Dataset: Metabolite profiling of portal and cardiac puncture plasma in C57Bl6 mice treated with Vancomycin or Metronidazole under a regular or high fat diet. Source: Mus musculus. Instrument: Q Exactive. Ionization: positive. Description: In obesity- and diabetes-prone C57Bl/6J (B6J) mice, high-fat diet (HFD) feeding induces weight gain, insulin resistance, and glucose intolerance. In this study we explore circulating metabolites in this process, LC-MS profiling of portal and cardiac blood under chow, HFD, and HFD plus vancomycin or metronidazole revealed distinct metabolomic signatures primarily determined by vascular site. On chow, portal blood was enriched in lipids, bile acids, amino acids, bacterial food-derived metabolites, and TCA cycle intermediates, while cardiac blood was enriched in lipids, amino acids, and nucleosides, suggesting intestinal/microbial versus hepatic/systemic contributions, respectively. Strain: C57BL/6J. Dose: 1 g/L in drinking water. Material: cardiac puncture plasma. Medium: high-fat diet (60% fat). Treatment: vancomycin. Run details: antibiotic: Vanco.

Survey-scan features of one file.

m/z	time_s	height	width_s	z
240.179	534	2.9e5	11	-
163.109	534	2.0e6	4	-
200.067	534	5.4e5	4	-
273.953	534	4.9e5	7	-
90.525	534	3.0e5	4	-
170.957	534	2.3e5	8	-
102.033	534	7.6e5	4	1
323.215	534	6.5e5	2	-
173.200	534	2.8e5	54	-
249.151	535	2.6e5	3	-
111.540	535	1.9e5	2	-
640.078	535	1.7e5	3	-
296.968	535	3.4e5	5	-
193.973	535	4.7e5	13	-
214.916	535	3.1e5	7	-
300.200	535	2.7e5	3	-
628.377	536	1.6e6	6	1
185.022	536	1.4e6	12	-
81.017	536	3.8e5	33	-
288.201	536	1.8e5	3	-
629.881	536	2.4e5	1	-
102.033	536	6.9e5	3	-
100.111	536	1.7e5	9	-
102.127	537	2.6e6	1	-
141.065	537	1.1e6	6	-
243.181	537	9.5e5	3	2
84.959	538	1.9e6	6	-
176.164	538	1.1e6	4	1
132.101	538	2.8e5	151	-
102.127	539	3.1e6	6	-
208.038	539	1.0e6	13	-
217.103	539	1.9e5	10	-
341.288	540	4.6e5	4	1
132.076	540	2.1e5	5	-
173.077	540	4.0e5	7	-
315.248	540	1.7e5	4	1
606.867	541	2.5e5	6	-
102.033	541	4.2e5	2	-
651.393	542	3.0e5	9	-
650.390	543	1.2e6	10	2
156.041	544	1.9e6	7	-
84.959	544	1.2e6	5	-
258.142	544	1.9e5	3	-
273.119	545	6.7e5	3	1
119.083	545	2.1e6	5	-
294.211	545	8.5e5	3	-
177.134	545	2.0e5	5	-
629.380	546	1.9e5	1	-
122.546	547	2.8e5	2	-
118.082	547	1.7e6	1	-
628.879	547	2.9e5	8	-
135.101	548	2.8e5	69	-
100.111	548	2.0e5	25	-
159.123	549	3.0e6	4	1
672.403	549	9.4e5	7	2
84.959	549	8.6e5	7	-
141.113	549	6.3e5	4	1
100.075	549	2.2e5	136	-
102.127	549	2.9e6	27	-
162.111	549	2.9e6	3	-
278.216	550	4.4e5	5	1
208.038	551	5.0e5	10	-
157.169	552	2.0e6	3	1
119.089	552	7.0e5	1	-
243.181	552	2.5e5	4	-
162.111	552	2.3e6	11	-
229.117	552	2.4e5	6	-
140.105	552	6.8e5	1	-
112.086	554	5.8e5	1	-
131.128	554	1.9e5	4	-
174.134	555	6.5e5	4	-
650.892	555	2.7e5	7	-
276.099	555	1.9e5	5	-
110.581	556	3.1e5	2	-
396.280	556	2.1e5	3	1
241.029	556	4.9e5	6	1
293.199	556	2.8e5	5	1
140.606	556	1.7e6	4	-
279.202	556	1.2e6	4	1
140.603	556	3.7e5	4	-
695.418	556	2.1e5	9	-
175.124	556	2.0e5	2	-
292.196	557	2.4e6	6	-
95.060	557	2.0e5	4	-
113.090	557	1.9e5	4	-
349.228	558	2.5e6	3	1
197.100	558	1.2e6	5	-
176.115	558	1.1e6	5	1
371.210	558	3.4e5	3	1
158.091	558	2.2e5	5	1
694.415	558	7.5e5	9	2
84.959	558	5.2e5	3	-
130.097	558	4.6e5	5	1
468.956	558	2.0e5	7	3
287.140	559	5.8e5	4	1
103.130	559	2.0e5	56	-
189.133	560	2.8e5	5	1
245.074	561	3.0e5	145	-
84.959	562	4.9e5	2	-
322.152	562	2.4e5	5	-
